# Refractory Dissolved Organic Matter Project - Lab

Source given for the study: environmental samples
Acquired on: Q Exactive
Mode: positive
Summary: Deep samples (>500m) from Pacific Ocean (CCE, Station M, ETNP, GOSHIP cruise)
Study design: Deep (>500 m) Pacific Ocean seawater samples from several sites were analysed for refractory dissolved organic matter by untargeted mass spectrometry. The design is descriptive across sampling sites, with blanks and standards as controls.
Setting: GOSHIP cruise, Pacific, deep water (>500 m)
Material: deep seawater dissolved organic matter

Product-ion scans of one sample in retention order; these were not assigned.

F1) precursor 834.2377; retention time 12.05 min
m/z:
91.057 149.044 167.055 225.042 239.094 240.095 241.091 285.008 299.061 300.061 301.058 355.068 356.069 357.067 359.027 360.027 361.025 373.079
rel. int.:
27 17 56 28 82 23 19 21 100 33 41 76 39 50 41 18 27 15

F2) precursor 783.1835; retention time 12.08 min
m/z:
62.927 178.992 259.182 268.938 319.762 374.873 380.433 396.281 399.475 476.104 483.275 648.317 679.082 692.996 755.677 767.159 781.186 783.183
rel. int.:
1 1 1 1 1 1 1 1 1 1 1 1 1 1 1 1 3 100

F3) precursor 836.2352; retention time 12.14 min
m/z:
91.057 167.054 225.042 239.094 240.094 241.091 299.060 300.060 301.058 302.059 355.068 356.068 357.066 358.066 359.029 359.067 360.027 361.025
rel. int.:
35 72 32 85 42 53 83 55 100 24 59 51 94 38 29 28 24 51

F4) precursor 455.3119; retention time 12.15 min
m/z:
63.982 76.904 90.075 96.879 117.842 141.127 152.958 160.183 171.004 178.988 181.119 189.015 225.192 315.155 329.136 329.173 355.790 455.318
rel. int.:
1 1 1 2 1 6 1 1 3 1 1 3 1 24 3 11 1 100

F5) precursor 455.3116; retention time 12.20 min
m/z:
50.076 50.978 53.010 96.050 115.091 141.126 144.877 171.005 181.120 189.015 315.155 329.135 329.173 337.139 351.298 370.156 426.785
rel. int.:
6 5 5 6 6 30 5 12 8 9 100 19 27 7 6 6 6

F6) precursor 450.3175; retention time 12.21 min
m/z:
358.306 360.322 376.317 404.311 450.317
rel. int.:
21 96 3 7 100

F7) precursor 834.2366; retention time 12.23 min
m/z:
91.057 149.044 167.055 225.042 239.094 240.094 241.091 285.008 299.060 300.061 301.058 355.068 356.068 357.066 359.027 360.027 361.024 373.079
rel. int.:
23 16 50 26 84 22 21 20 100 36 43 81 40 58 44 21 28 17

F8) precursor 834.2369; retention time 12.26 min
m/z:
91.057 149.044 167.055 225.042 239.094 240.095 241.091 285.008 299.061 300.061 301.058 355.069 356.069 357.067 359.027 360.028 361.025 373.079
rel. int.:
31 18 68 31 89 29 25 25 100 34 41 84 41 58 46 20 37 16

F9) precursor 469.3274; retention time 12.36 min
m/z:
58.087 64.977 79.042 80.886 107.998 141.127 189.013 195.098 220.229 295.859 315.154 329.135 329.171 343.189 363.287 392.151 445.060 469.330
rel. int.:
3 3 3 3 3 3 7 3 3 3 9 8 22 4 3 3 3 100

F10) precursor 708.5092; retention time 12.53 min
m/z:
439.202 495.263 551.326 607.388 663.451
rel. int.:
8 96 100 35 5

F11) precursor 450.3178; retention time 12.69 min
m/z:
358.307 360.322 404.311 450.317
rel. int.:
19 100 10 98

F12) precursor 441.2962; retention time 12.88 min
m/z:
58.088 59.909 60.886 64.977 65.004 148.092 246.854 263.057 267.004 292.772 297.261 307.026 315.121 315.154 380.110 394.654 407.715 432.756
rel. int.:
8 10 9 8 8 8 9 8 8 9 9 14 13 100 10 8 8 10

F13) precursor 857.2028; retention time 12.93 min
m/z:
67.962 121.146 130.985 158.868 194.766 206.036 293.049 305.348 306.816 312.350 408.888 730.252 787.562 831.388 857.201
rel. int.:
1 1 1 1 2 1 1 1 1 1 1 1 1 1 100

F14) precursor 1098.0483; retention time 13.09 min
m/z:
135.848 137.949 157.800 188.784 194.237 262.016 264.821 353.296 382.723 523.187 559.514 560.518 561.519 595.819 653.391 753.176 852.425 886.445
rel. int.:
6 6 6 6 7 7 6 6 6 7 52 100 47 7 9 7 6 6

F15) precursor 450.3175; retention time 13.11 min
m/z:
358.307 360.322 376.316 404.311 450.317
rel. int.:
20 97 2 9 100

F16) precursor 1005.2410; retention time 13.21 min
m/z:
61.902 72.990 80.949 81.001 86.961 110.121 133.067 135.898 236.011 237.131 376.992 377.650 443.810 445.776 840.650 840.810 846.265 1005.239
rel. int.:
3 4 3 3 3 3 3 4 3 3 3 3 3 5 3 3 4 100

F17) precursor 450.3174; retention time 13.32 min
m/z:
207.773 358.307 360.322 376.319 404.313 450.318
rel. int.:
2 27 100 4 10 77

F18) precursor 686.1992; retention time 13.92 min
m/z:
91.057 114.073 149.044 167.055 225.042 239.094 240.095 241.091 299.061 301.057 355.068 356.070 357.066 359.027 360.028 361.025 420.989 431.084
rel. int.:
40 21 11 38 26 50 16 17 21 14 24 14 32 91 54 100 12 16
